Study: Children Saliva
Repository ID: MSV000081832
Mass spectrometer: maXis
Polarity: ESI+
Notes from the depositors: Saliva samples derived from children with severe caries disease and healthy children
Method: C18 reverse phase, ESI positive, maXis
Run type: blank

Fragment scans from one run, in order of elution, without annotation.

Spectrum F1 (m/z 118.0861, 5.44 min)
118.086:100 112.974:9

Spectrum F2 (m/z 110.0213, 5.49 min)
110.018:79 99.013:73 96.010:55 90.005:85 87.005:100 82.062:51 77.999:64

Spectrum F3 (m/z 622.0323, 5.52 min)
622.028:100 545.922:4 543.772:4 540.020:9 420.745:5 393.966:8 351.961:14 331.977:4 291.931:5 290.926:4 287.950:4 269.934:6 232.996:6 228.002:4 227.926:5 226.910:4 206.963:4 99.989:5

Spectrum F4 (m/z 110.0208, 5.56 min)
110.019:57 90.947:41 87.002:100

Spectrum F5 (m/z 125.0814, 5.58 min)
125.078:96 90.950:100 84.963:92

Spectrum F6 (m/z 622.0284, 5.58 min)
622.030:100 566.839:4 540.004:8 496.016:4 478.002:7 475.988:4 455.988:15 447.260:4 415.971:5 410.127:4 393.297:4 349.949:4 331.958:5 274.930:5 263.941:5 256.026:6 227.930:6 185.949:4

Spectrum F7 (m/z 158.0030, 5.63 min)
158.001:100 134.986:18 125.002:24 116.986:16 106.993:26 86.015:3 74.932:20

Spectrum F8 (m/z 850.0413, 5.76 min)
832.383:10 825.953:27 809.008:9 807.995:100 790.043:13 784.038:12 761.131:23 750.731:19 715.704:17 693.996:19 647.759:18 633.218:16 558.154:33 429.117:5 345.103:7 304.209:14 284.068:35 206.997:20

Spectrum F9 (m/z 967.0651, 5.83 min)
924.026:24 923.097:10 923.013:16 922.972:10 922.901:11 922.006:100 911.992:13 905.034:15 873.951:10 750.050:11 691.927:21 677.991:12 640.064:14 586.646:16 501.012:18 466.149:10 462.980:10 245.936:13

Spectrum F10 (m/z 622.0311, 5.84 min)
622.024:100 579.476:4 539.996:12 526.730:5 511.141:4 455.022:6 434.948:5 336.955:5 333.949:5 311.948:8 290.923:6 270.006:9 248.918:4 247.932:4 245.938:4 229.139:7 214.914:4 212.928:7

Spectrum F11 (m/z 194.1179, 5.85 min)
194.115:100 169.950:10 125.095:8 95.088:13

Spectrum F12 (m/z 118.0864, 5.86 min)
118.227:4 118.158:4 118.086:100 117.978:11

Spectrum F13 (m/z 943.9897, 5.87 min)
943.996:100 905.120:14 900.969:16 900.170:13 848.881:12 835.030:12 774.527:10 740.007:14 722.035:11 715.007:13 703.007:12 594.912:15 500.920:19 467.062:7 408.206:17 371.829:14 322.869:18 288.929:22

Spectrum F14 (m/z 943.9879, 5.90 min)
943.990:100 889.629:6 885.670:9 783.715:9 726.961:9 723.067:13 696.738:8 650.940:11 595.220:12 564.149:6 550.004:9 541.011:8 524.435:14 520.056:10 435.015:24 382.906:17 340.897:22 334.065:7

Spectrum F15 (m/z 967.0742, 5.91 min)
927.940:8 926.167:7 923.005:21 922.105:5 922.013:100 905.088:6 891.142:5 883.934:12 878.902:9 866.985:6 846.086:8 789.986:7 751.651:7 682.976:5 677.961:11 657.995:6 575.748:5 410.339:8

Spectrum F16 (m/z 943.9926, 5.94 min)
943.990:100 876.941:15 867.967:13 846.784:13 843.272:5 829.867:17 731.625:12 719.196:5 407.313:14 406.904:15 289.148:16

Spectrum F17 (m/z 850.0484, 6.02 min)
850.043:45 830.156:22 824.996:26 807.996:100 805.310:11 784.321:11 746.009:32 739.638:17 705.614:36 675.979:26 671.170:14 563.944:22 532.099:20 524.755:20 436.991:25 329.984:23 288.002:31 155.993:26

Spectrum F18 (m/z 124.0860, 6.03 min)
124.087:100 113.960:17 82.021:23

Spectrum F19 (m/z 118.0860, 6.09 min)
118.086:100 77.010:14

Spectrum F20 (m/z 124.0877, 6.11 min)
124.085:100 124.012:5

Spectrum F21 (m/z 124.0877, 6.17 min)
124.087:100 84.974:8

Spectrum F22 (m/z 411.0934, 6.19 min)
411.088:100 395.352:10 389.283:12 388.290:15 385.819:4 370.846:10 353.912:18 341.066:6 325.154:12 314.855:11 313.202:17 310.755:14 263.068:10 240.957:12 218.845:10 209.912:16 172.056:14 117.092:14

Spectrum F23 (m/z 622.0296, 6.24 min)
622.027:100 586.281:6 558.479:5 557.991:6 540.026:11 484.945:7 478.009:7 455.974:5 290.929:6 289.950:8 288.991:7 285.945:5 270.007:7 269.984:6 266.984:6 265.940:6 227.928:5 158.056:6

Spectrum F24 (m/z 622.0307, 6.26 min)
622.025:100 619.114:6 608.578:7 486.942:6 477.995:15 477.000:10 455.979:6 429.414:9 375.292:6 354.336:7 333.947:7 291.945:6 290.924:11 269.948:11 252.920:6 250.908:6 229.920:13 198.011:7

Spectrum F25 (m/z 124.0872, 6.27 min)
124.086:100 105.952:8 84.962:17

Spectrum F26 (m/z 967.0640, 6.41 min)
925.990:8 923.020:15 922.004:100 908.951:11 903.205:13 885.159:12 799.866:9 777.349:12 711.898:13 565.996:9 434.797:9 415.697:8 395.918:12 371.930:15 349.246:9 332.901:10 250.917:15 175.998:12

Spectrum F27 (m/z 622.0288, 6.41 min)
622.029:100 540.007:11 477.968:5 475.995:4 472.767:6 458.852:5 457.975:8 413.974:5 402.963:4 373.966:8 371.966:6 354.934:5 298.918:6 289.958:4 269.936:12 244.931:5 227.934:9 203.175:5

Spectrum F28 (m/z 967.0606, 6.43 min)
928.474:19 923.028:36 922.004:100 882.079:17 879.057:16 869.913:20 765.641:16 700.931:22 638.944:22 629.729:19 579.883:16 433.930:18 405.718:17 347.754:18 321.936:59 255.915:16 254.819:26 228.891:18

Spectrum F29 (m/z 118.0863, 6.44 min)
118.109:15 118.086:100 118.034:11

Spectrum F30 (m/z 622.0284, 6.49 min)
622.033:100 558.019:8 540.011:12 456.019:8 454.739:6 424.843:4 413.976:5 399.727:5 395.973:4 373.960:8 326.240:7 289.942:5 289.794:4 288.986:5 247.937:11 247.906:8 228.910:6 212.928:5

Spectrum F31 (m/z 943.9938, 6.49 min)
943.993:100 941.045:17 921.083:10 905.013:16 882.133:7 853.112:20 845.960:11 835.563:17 812.561:14 775.440:18 745.749:15 697.707:13 642.140:19 638.734:19 612.113:12 595.814:10 559.911:18 403.008:11

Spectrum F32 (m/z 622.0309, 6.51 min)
622.033:100 540.054:5 540.007:9 502.670:4 475.998:5 413.984:9 397.483:4 393.967:12 337.239:8 327.045:6 297.938:5 279.928:4 278.220:6 267.960:5 251.915:4 247.934:10 243.939:8 210.919:4

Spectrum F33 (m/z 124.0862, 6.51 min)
124.542:5 124.087:100

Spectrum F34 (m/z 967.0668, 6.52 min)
923.013:24 922.236:8 922.011:100 907.198:5 883.802:7 847.600:11 811.124:10 809.024:7 789.988:15 781.023:8 774.527:4 654.231:6 577.373:10 495.991:13 405.032:11 336.062:8 324.914:7 228.957:12

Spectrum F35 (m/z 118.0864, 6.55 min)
118.085:100 117.974:13

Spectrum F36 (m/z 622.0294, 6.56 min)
622.028:100 597.056:3 558.022:5 540.005:15 482.046:4 477.979:3 476.001:3 455.989:7 455.336:4 444.950:3 395.973:4 393.975:4 360.826:4 349.957:4 229.982:3 205.920:4 167.017:3 162.012:4

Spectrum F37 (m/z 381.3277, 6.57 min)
381.330:100 375.840:8 363.305:8 360.250:5 345.076:7 338.913:9 329.278:11 313.203:7 313.171:10 235.162:15 213.007:5

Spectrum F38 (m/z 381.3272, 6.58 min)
381.332:100 379.200:8 364.185:10 363.316:8 363.144:6 359.084:8 347.211:8 342.763:7 337.203:8 327.266:7 315.859:7 296.776:6 276.858:13 275.188:8 212.953:6 195.115:10 167.181:5 113.058:18

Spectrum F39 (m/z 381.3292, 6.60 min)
381.328:100 379.281:6 363.340:9 361.308:9 347.257:7 343.054:3 341.875:3 327.294:7 323.252:14 321.200:8 317.828:5 303.224:8 224.200:4 213.082:5 193.005:1 145.045:4 95.082:9

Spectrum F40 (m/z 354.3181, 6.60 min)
354.320:100 332.314:11 331.305:75 326.825:9 317.036:15 313.292:27 312.281:10 210.993:8 155.118:12 131.089:16 117.078:13 99.064:15 83.081:19

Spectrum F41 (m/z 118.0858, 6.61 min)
118.087:100 96.515:13

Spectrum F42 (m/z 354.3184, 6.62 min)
354.317:100 336.304:14 333.293:30 332.302:43 331.374:15 331.303:87 317.289:13 313.290:23 311.163:19 308.905:22 297.870:14 295.299:16 294.886:14 147.082:26 145.116:32 132.075:24 125.136:20 99.063:21

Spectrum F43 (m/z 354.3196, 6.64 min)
354.320:85 348.937:9 334.305:12 333.870:16 333.309:13 332.303:20 331.306:100 323.242:7 314.127:10 313.274:8 296.894:12 238.953:11 227.121:15 147.084:14 145.105:21 140.077:24 113.075:36 97.097:24

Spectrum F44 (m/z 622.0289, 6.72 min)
622.032:100 582.833:6 561.075:7 558.003:5 540.001:13 449.184:5 441.795:7 396.944:5 312.951:8 289.944:6 282.926:6 267.951:5 258.834:5 227.934:6 222.936:10 208.964:5 164.955:12 116.083:8

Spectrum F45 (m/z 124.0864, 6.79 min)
124.087:100 113.963:18

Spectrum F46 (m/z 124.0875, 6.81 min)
124.087:100 115.967:9

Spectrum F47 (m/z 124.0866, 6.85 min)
124.130:13 124.088:100 124.036:14 123.085:6

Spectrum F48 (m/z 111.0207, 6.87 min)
90.968:100

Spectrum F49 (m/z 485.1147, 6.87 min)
485.111:100 452.208:7 434.226:9 419.765:7 396.858:13 352.017:11 350.169:3 347.060:10 302.057:4 301.071:17 300.090:9 283.041:8 260.123:9 207.100:10 172.957:13 167.055:11 142.936:9 111.120:9

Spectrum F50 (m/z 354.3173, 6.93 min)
354.316:100 349.298:15 335.297:18 332.303:26 331.298:30 313.285:17 296.913:3 295.354:5 259.879:10 233.153:9 202.996:3 198.170:7 191.130:15 170.965:2 169.034:16 149.100:7 77.006:8

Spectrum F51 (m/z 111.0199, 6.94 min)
111.019:100 91.106:14

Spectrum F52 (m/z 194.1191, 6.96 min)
177.169:100 170.977:50 143.978:67

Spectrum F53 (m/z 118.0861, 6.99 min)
118.087:100 117.100:7

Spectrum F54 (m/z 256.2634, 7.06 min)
256.266:100 237.222:10 234.917:7 228.892:7 220.049:3 186.182:7 137.137:9 129.083:10 125.091:8 115.075:5

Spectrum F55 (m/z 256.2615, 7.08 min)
256.265:100 240.269:9 203.180:20 199.167:3 140.908:8 125.096:9 123.121:10

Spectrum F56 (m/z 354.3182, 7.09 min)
354.319:36 338.335:8 332.299:20 331.302:100 330.008:17 329.284:9 313.283:30 311.940:12 296.293:8 295.277:10 240.919:23 170.141:8 163.116:15 149.096:4 131.087:16 123.112:4 115.056:10 113.079:15

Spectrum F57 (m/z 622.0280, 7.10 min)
622.032:100 558.010:8 557.750:6 540.010:10 393.971:14 373.968:6 351.951:9 341.812:7 336.947:7 329.935:7 274.926:9 246.857:7 245.913:6 229.940:7 198.023:9 192.965:7 186.961:8 165.024:9

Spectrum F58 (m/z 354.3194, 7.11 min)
354.323:100 338.352:21 333.349:15 332.921:25 332.300:41 331.301:43 314.286:14 313.297:30 266.262:21 263.251:14 243.229:19 213.113:13 210.117:12 161.102:18 139.092:23 117.071:20 117.059:17 95.084:12

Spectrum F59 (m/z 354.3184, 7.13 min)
354.319:100 331.362:13 331.302:57 313.300:17 313.275:15 310.307:13 290.817:17 267.219:17 256.865:12 252.093:11 183.162:17 153.168:16 135.079:14 133.084:17 129.075:15 101.040:32 97.100:12 75.025:20

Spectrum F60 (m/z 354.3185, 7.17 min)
354.319:80 352.306:6 349.313:7 338.352:10 333.272:6 332.304:9 331.304:100 331.255:11 313.270:9 312.901:10 304.259:6 293.265:6 248.849:8 148.085:10 147.081:20 117.074:11 113.078:18 93.034:8

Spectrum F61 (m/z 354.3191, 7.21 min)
354.316:97 336.315:7 332.309:9 331.303:100 314.294:12 313.285:19 295.276:9 293.124:12 213.185:10 205.985:11 173.105:8 147.078:10 141.110:14 137.132:8 117.074:11 110.031:15 109.024:9 99.061:24

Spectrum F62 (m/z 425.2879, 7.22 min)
425.290:100 383.356:14 364.836:6 362.776:11 356.825:17 266.942:25 196.868:24 181.066:17

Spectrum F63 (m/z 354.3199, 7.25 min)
354.319:100 349.320:11 333.826:11 333.302:31 332.309:44 331.301:90 313.283:12 184.884:16 177.130:22 159.117:18 150.098:16 131.089:19 119.082:19 117.072:12 115.965:13 109.099:11 95.017:21 77.004:15

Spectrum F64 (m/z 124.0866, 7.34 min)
124.088:100 115.962:18

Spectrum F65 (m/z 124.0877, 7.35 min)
124.087:100 115.962:14

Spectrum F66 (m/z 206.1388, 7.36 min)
189.042:100 163.908:83 115.963:50 76.075:83

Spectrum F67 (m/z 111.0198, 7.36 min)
111.018:59 108.515:16 99.512:100

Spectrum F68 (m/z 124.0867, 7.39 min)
124.421:3 124.197:4 124.088:100 124.037:14 123.088:16

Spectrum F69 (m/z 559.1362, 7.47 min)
559.135:100 556.135:14 522.977:10 465.151:11 387.988:10 380.926:20 373.099:41 372.702:10 363.807:14 343.762:11 281.202:12 281.169:13 252.894:10 225.055:12 223.061:15 222.011:15 215.125:10 206.075:13

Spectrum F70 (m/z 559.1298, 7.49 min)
559.135:100 555.443:8 461.954:9 444.656:11 411.858:10 373.106:29 371.049:11 299.057:14 262.940:22 253.036:10 243.140:15 240.878:15 228.126:18 225.046:19 223.066:16 139.045:20 138.903:25

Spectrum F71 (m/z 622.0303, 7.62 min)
622.026:100 581.024:7 561.110:8 540.027:9 539.974:6 483.013:8 475.998:5 456.042:8 455.997:9 429.311:11 353.976:7 349.953:5 311.954:8 290.931:8 270.976:11 247.932:5 184.078:8 107.971:13

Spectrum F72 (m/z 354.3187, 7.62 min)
354.319:100 352.352:20 349.312:39 332.311:35 331.303:96 313.293:30 297.837:16 294.869:16 249.000:23 216.929:13 187.146:14 181.124:16 117.076:15 114.076:21 111.136:18 99.063:25 97.095:20 95.014:14

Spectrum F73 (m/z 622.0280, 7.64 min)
622.033:100 581.003:7 540.033:7 536.695:6 475.990:7 434.975:6 433.993:7 425.677:9 393.973:17 378.948:6 331.959:6 291.937:6 270.010:5 247.936:9 242.848:7 232.854:9 225.992:10 212.914:12

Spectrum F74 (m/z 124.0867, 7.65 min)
124.087:100 116.969:5
